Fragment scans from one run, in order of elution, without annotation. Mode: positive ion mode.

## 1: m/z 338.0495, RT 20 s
very strong [> 50 %]: m/z 177.0331	179.0293
strong [20–50 %]: m/z 88.0590
medium [5–20 %]: m/z 71.0341	73.0306	90.0558	232.0294	285.0307
weak [≤ 5 %]: m/z 105.0833	124.0343	141.0589	196.0564	230.0336	283.0309

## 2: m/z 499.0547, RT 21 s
very strong [> 50 %]: m/z 177.0431	179.0397	285.0443	338.0496	340.0486
strong [20–50 %]: m/z 181.0358	287.0419
medium [5–20 %]: m/z 88.0655	196.0636	232.0387	283.0461	336.0520	391.0524	393.0522

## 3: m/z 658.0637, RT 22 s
very strong [> 50 %]: m/z 338.0464	340.0456	391.0486	446.0541	497.0565	499.0517
strong [20–50 %]: m/z 219.0272	285.0416	301.1123	388.7160	390.8448	494.8669	496.8297	622.2090

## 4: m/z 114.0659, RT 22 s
very strong [> 50 %]: m/z 114.0620
medium [5–20 %]: m/z 86.0697
weak [≤ 5 %]: m/z 72.0443	79.0516	96.9179

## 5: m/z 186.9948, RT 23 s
very strong [> 50 %]: m/z 104.9930
strong [20–50 %]: m/z 112.8959	186.9939

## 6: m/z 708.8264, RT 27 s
very strong [> 50 %]: m/z 234.9168	316.9196	332.8945	512.8723	610.8464	708.8276
strong [20–50 %]: m/z 136.9401	218.9419	414.8967
medium [5–20 %]: m/z 430.8690	528.8448
weak [≤ 5 %]: m/z 528.9139	610.7563	626.8030

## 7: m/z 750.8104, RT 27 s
very strong [> 50 %]: m/z 292.8735	472.8533	570.8354	750.8102
strong [20–50 %]: m/z 316.9215	488.8304	554.8564	652.8464
medium [5–20 %]: m/z 112.8954	136.9404	398.9091	496.8959	586.8045	652.8126

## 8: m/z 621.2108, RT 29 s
very strong [> 50 %]: m/z 621.2119
medium [5–20 %]: m/z 425.1411	427.1470
weak [≤ 5 %]: m/z 136.9413	176.8749	218.9402	234.9088	261.0266	300.9662	316.9240	324.9074	427.1323	440.9148	577.2322

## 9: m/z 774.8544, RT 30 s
very strong [> 50 %]: m/z 774.8636
strong [20–50 %]: m/z 176.8730	234.9161	316.9063	332.8981	398.9244	480.9445	496.9085	578.8960	594.8902	616.8347	676.8436	676.8788	714.7565

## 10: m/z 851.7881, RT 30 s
very strong [> 50 %]: m/z 572.8849	851.7782
strong [20–50 %]: m/z 791.7170
medium [5–20 %]: m/z 176.8780	392.9035

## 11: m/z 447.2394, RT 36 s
very strong [> 50 %]: m/z 447.2409
strong [20–50 %]: m/z 59.0630
medium [5–20 %]: m/z 60.0657
weak [≤ 5 %]: m/z 106.0744	238.9611	261.1050	325.0023	378.2584	401.3516	429.0081	429.0286	430.1903	430.2053

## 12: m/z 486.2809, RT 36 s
very strong [> 50 %]: m/z 486.2867
strong [20–50 %]: m/z 100.1140
medium [5–20 %]: m/z 111.0913	387.1782	451.3325	469.3440
weak [≤ 5 %]: m/z 83.0874	105.0686	307.2565	376.2600	415.3055	415.3288	433.3340	433.3528

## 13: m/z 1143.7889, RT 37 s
very strong [> 50 %]: m/z 376.2602	393.2871	768.5394
strong [20–50 %]: m/z 751.5123
medium [5–20 %]: m/z 1143.7897

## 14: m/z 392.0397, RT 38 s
very strong [> 50 %]: m/z 332.0473	376.2609
strong [20–50 %]: m/z 270.0453	331.0420	375.2478
medium [5–20 %]: m/z 112.8963	251.0307	252.0406	288.0655	375.2205
weak [≤ 5 %]: m/z 139.9169	149.0239

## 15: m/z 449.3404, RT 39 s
very strong [> 50 %]: m/z 74.0984	376.2602
strong [20–50 %]: m/z 376.2783
medium [5–20 %]: m/z 59.0660	292.1991	293.1903	393.0890	413.3377	432.3119
weak [≤ 5 %]: m/z 377.2476

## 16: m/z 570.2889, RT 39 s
very strong [> 50 %]: m/z 195.0363	570.2841
medium [5–20 %]: m/z 116.9680
weak [≤ 5 %]: m/z 134.9800	371.2236	376.2589	535.3955	553.4279	568.4615

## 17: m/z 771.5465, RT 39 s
very strong [> 50 %]: m/z 377.2613	378.2646
strong [20–50 %]: m/z 376.2606	379.2687	394.2915	395.2930	771.5420
medium [5–20 %]: m/z 393.2874	396.2915	754.5164
weak [≤ 5 %]: m/z 376.0465	377.0571	395.0221	396.3212

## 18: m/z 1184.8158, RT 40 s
very strong [> 50 %]: m/z 434.3133
strong [20–50 %]: m/z 809.5625
medium [5–20 %]: m/z 1184.8196

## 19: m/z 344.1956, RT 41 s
very strong [> 50 %]: m/z 59.0632	327.0791
strong [20–50 %]: m/z 286.1448	344.1970
medium [5–20 %]: m/z 85.0292	201.0543	215.0296	309.2374	327.2001
weak [≤ 5 %]: m/z 152.0631	233.0366	251.0504	291.2324	327.0068

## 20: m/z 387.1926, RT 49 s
very strong [> 50 %]: m/z 331.1309	387.1926
strong [20–50 %]: m/z 175.0159	314.1241	370.1877
medium [5–20 %]: m/z 231.0787	275.0687	313.1235
weak [≤ 5 %]: m/z 83.0513	105.0703	147.1170	227.0454	257.0602	258.0619

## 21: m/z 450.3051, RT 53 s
very strong [> 50 %]: m/z 450.3070
medium [5–20 %]: m/z 59.0631	394.0911	409.1786	432.3558	433.1572
weak [≤ 5 %]: m/z 308.1979	337.0249	338.0260	391.1701	392.2511	414.3469	415.3183	433.2085

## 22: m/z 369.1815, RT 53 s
very strong [> 50 %]: m/z 313.1190	369.1854
medium [5–20 %]: m/z 83.0495	175.0155
weak [≤ 5 %]: m/z 55.0635	59.0620	128.0662	193.0833	227.0427	257.0543	257.0682	279.0124

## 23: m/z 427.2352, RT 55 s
very strong [> 50 %]: m/z 427.2349
strong [20–50 %]: m/z 59.0625
weak [≤ 5 %]: m/z 60.0575	232.9899	262.9857	292.2014	345.2390	363.3246	373.3092	391.3148	409.3290	410.3190

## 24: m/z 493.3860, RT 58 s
very strong [> 50 %]: m/z 451.1700	476.3005	493.3829
strong [20–50 %]: m/z 195.0346	364.1714	395.1032	420.2415	420.2746	439.3588	475.3775
medium [5–20 %]: m/z 252.0508	331.1371	363.1826	476.3239

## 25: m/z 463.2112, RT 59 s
very strong [> 50 %]: m/z 463.2110
medium [5–20 %]: m/z 59.0627	376.2584	445.3629
weak [≤ 5 %]: m/z 116.9660	297.0768

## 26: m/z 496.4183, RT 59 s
very strong [> 50 %]: m/z 496.4232
strong [20–50 %]: m/z 283.1626	283.1790
medium [5–20 %]: m/z 71.0830	89.0641	133.0881	147.1111	414.2190	425.3327	443.3119	461.3222	461.3691	479.3458
weak [≤ 5 %]: m/z 199.1489

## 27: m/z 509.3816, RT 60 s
very strong [> 50 %]: m/z 474.3624	491.3768	492.3725	509.3841
strong [20–50 %]: m/z 404.3682	438.3438	456.3571
medium [5–20 %]: m/z 284.3313	339.2486	386.3513	428.3718	449.0014	449.2495	473.3690

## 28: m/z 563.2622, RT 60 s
very strong [> 50 %]: m/z 563.2645
medium [5–20 %]: m/z 59.0625	503.2931	521.3134
weak [≤ 5 %]: m/z 195.0342	317.1752	319.1917	377.2708	502.9764	503.3181	521.3403	527.2987	527.3229	545.4133

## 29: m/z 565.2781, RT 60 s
very strong [> 50 %]: m/z 565.2809
medium [5–20 %]: m/z 59.0628	195.0346	371.0562	505.3105	506.2372	509.2284
weak [≤ 5 %]: m/z 443.3193	449.1583	451.1796	505.2095	506.3236	509.2025	523.3418

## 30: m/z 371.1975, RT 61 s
very strong [> 50 %]: m/z 175.0159	195.0347	315.1390
strong [20–50 %]: m/z 59.0625	268.2615
medium [5–20 %]: m/z 57.0703	59.9219	116.9662	147.1144	231.0898	232.9806	259.1882	329.0039
weak [≤ 5 %]: m/z 101.0626

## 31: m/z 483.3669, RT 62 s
very strong [> 50 %]: m/z 430.3398	448.3499	466.3691
strong [20–50 %]: m/z 280.2333	394.3108	402.3544	412.3242	465.3505
medium [5–20 %]: m/z 279.2302	283.1775	284.1762	384.3313	388.3252	406.3418

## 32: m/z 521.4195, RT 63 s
very strong [> 50 %]: m/z 504.2395	521.4202
medium [5–20 %]: m/z 59.0617	347.3031	421.3398	461.0447	467.3421	475.3762	485.4034
weak [≤ 5 %]: m/z 217.0925	329.2836	485.3565	503.3870	504.2835

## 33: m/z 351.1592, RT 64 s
very strong [> 50 %]: m/z 193.0637	277.0885
strong [20–50 %]: m/z 221.0976	233.0589
medium [5–20 %]: m/z 133.0331	165.0803	203.0756	203.0917	231.0841	232.9751	259.0650	259.0828	295.0913	319.2307

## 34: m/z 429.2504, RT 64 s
very strong [> 50 %]: m/z 59.0632	429.2482
strong [20–50 %]: m/z 369.0162	383.3278
medium [5–20 %]: m/z 195.0341	371.0675

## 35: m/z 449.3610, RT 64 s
very strong [> 50 %]: m/z 431.3573
strong [20–50 %]: m/z 337.0225	393.0954	403.3600	413.3372
medium [5–20 %]: m/z 59.0631	261.0010	305.2495	389.3523
weak [≤ 5 %]: m/z 116.9658

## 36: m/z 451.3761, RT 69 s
very strong [> 50 %]: m/z 390.9804	415.3199	433.3768
strong [20–50 %]: m/z 59.0619	107.0801	377.0881	391.3507	391.3654	397.3532	415.3593	434.2606
medium [5–20 %]: m/z 387.3175	397.3335	433.3557

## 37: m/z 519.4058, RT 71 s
very strong [> 50 %]: m/z 184.0729	519.4053
strong [20–50 %]: m/z 104.1078	185.0772	501.3249	501.3939
medium [5–20 %]: m/z 105.1102	124.9979	279.2395	389.3506	398.9797	439.3769	483.4023	517.6741

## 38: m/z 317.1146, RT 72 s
very strong [> 50 %]: m/z 317.1166
strong [20–50 %]: m/z 256.9644
medium [5–20 %]: m/z 81.0726	282.2458	300.2605
weak [≤ 5 %]: m/z 98.9728	123.0906	154.9358	161.1284	196.9181	214.9577	256.9398	274.9694	282.2587

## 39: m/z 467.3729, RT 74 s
very strong [> 50 %]: m/z 413.3445	431.3491	449.3526	467.3693
strong [20–50 %]: m/z 414.3087
medium [5–20 %]: m/z 121.1038	291.2349	309.2508	385.3449	389.3389	403.3485	403.3646	432.3206	449.3827

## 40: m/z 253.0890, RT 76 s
very strong [> 50 %]: m/z 116.9680	195.0371
strong [20–50 %]: m/z 59.0631
medium [5–20 %]: m/z 134.9789	253.0884
weak [≤ 5 %]: m/z 88.9360	92.9327	114.9519	152.9901

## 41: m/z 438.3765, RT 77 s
very strong [> 50 %]: m/z 239.1498	421.3467	438.3745
strong [20–50 %]: m/z 403.3184
medium [5–20 %]: m/z 89.0620	133.0849	157.1026	195.1243	262.0453	337.2086	361.3066	375.3220	378.1239	421.3176

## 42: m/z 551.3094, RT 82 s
very strong [> 50 %]: m/z 551.3153
medium [5–20 %]: m/z 104.1061	184.0737	502.3369	521.7719
weak [≤ 5 %]: m/z 185.0689	319.2071	343.1837	387.2503	413.3337	479.1847	492.2922	526.3346	534.3970

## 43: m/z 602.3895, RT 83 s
very strong [> 50 %]: m/z 544.3396
medium [5–20 %]: m/z 184.0735	526.3279	602.3925
weak [≤ 5 %]: m/z 104.1076

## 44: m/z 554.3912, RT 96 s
very strong [> 50 %]: m/z 496.3405
strong [20–50 %]: m/z 184.0735
medium [5–20 %]: m/z 478.3313	554.3922
weak [≤ 5 %]: m/z 104.1081	519.4058

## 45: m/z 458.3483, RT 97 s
very strong [> 50 %]: m/z 315.1800	441.3199	458.3441
medium [5–20 %]: m/z 121.0648	133.0848	165.0892	247.2040	291.2335	400.3474
weak [≤ 5 %]: m/z 89.0587	177.1121	209.1144	377.3510	405.3312

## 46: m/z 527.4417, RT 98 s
very strong [> 50 %]: m/z 527.4408
strong [20–50 %]: m/z 59.0623
medium [5–20 %]: m/z 328.2072	510.4085
weak [≤ 5 %]: m/z 104.1087	133.0883	221.1324	319.1967	327.2093	469.3059	469.3267	474.3544	478.3280	491.4247

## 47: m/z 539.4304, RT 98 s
very strong [> 50 %]: m/z 503.4069	521.4200
strong [20–50 %]: m/z 391.3563	504.4106	539.4304
medium [5–20 %]: m/z 343.2687	379.2847	467.3891	468.3883	485.3940	486.3839	522.4189
weak [≤ 5 %]: m/z 475.4235	485.4190

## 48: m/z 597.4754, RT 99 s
very strong [> 50 %]: m/z 597.4829
strong [20–50 %]: m/z 535.2906
medium [5–20 %]: m/z 59.0632	104.1084	184.0736	479.2625	496.3484	497.3465	498.3410	513.1923	518.3156	536.2822	553.3013
weak [≤ 5 %]: m/z 579.4943

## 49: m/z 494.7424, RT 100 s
very strong [> 50 %]: m/z 416.3576	435.1691	459.3378	476.3789	476.3951	477.2239	477.3894
strong [20–50 %]: m/z 104.1094	184.0682	228.9994	379.1016	441.3204	458.3943	478.3353

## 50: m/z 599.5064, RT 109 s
very strong [> 50 %]: m/z 59.0628
medium [5–20 %]: m/z 104.1074	184.0755	541.3768	544.3319	564.4374
weak [≤ 5 %]: m/z 195.0388	496.3420	539.3153	582.4575

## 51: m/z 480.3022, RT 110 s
very strong [> 50 %]: m/z 339.2898	480.3090
medium [5–20 %]: m/z 462.2970
weak [≤ 5 %]: m/z 83.0899	155.0144	265.2445	281.0495	297.0818	308.3035	355.0829	417.3254	445.3537	463.1370	463.2078

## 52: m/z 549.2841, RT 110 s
very strong [> 50 %]: m/z 549.2891
medium [5–20 %]: m/z 59.0634	184.0711
weak [≤ 5 %]: m/z 104.1053	185.0695	195.0387	229.0058	435.1775	489.2773	490.2299	491.2317	493.2281	513.2844	531.4328

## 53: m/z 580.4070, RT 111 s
very strong [> 50 %]: m/z 522.3555
medium [5–20 %]: m/z 184.0736	504.3445	580.4077
weak [≤ 5 %]: m/z 104.1079

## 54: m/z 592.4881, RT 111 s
very strong [> 50 %]: m/z 279.2331	557.4548
strong [20–50 %]: m/z 277.2172	592.4871
medium [5–20 %]: m/z 449.3552	463.3809	534.3521	539.4340	575.4690
weak [≤ 5 %]: m/z 95.0870	137.1337	461.3667	532.3489	539.4579

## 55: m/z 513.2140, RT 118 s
very strong [> 50 %]: m/z 457.1508	513.2198
medium [5–20 %]: m/z 232.9826	250.9874	319.1948	496.4037
weak [≤ 5 %]: m/z 184.0742	185.0756	186.0790	393.1842	432.3994	460.3813	478.3913	495.3506

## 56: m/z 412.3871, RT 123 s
very strong [> 50 %]: m/z 59.0619
medium [5–20 %]: m/z 217.0197	218.0205	232.9785	293.0007
weak [≤ 5 %]: m/z 100.1092	100.1134	148.8918

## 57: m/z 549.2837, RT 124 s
very strong [> 50 %]: m/z 59.0636	184.0730	490.2436
strong [20–50 %]: m/z 104.1089	185.0766	489.2342	531.3586
medium [5–20 %]: m/z 105.1116	195.0433	435.1721	493.2741	530.3522	531.3787	547.6276

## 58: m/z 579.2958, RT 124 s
very strong [> 50 %]: m/z 579.2982
strong [20–50 %]: m/z 59.0636
medium [5–20 %]: m/z 465.1877	561.4866
weak [≤ 5 %]: m/z 195.0359	259.0107	281.1470	409.1093	465.1684	465.2062	521.2455	521.3373	523.2436	549.3223

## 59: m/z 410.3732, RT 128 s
very strong [> 50 %]: m/z 59.0630	410.3751
medium [5–20 %]: m/z 149.0235	393.2336
weak [≤ 5 %]: m/z 71.0883	113.1348	115.0781	167.0349	261.1436	279.1613	335.2909	352.3188	352.3286	393.3252

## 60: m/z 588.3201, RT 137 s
very strong [> 50 %]: m/z 588.3188
strong [20–50 %]: m/z 433.1530
medium [5–20 %]: m/z 100.1129
weak [≤ 5 %]: m/z 281.2491	299.2638	317.2662	321.0304	377.0916	489.2181	553.4241	553.4835	571.4364	571.4944	586.4470

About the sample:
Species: Homo sapiens
Method: positive mode QTOF
Material: fasted plasma
Clinical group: healthy control
Dataset: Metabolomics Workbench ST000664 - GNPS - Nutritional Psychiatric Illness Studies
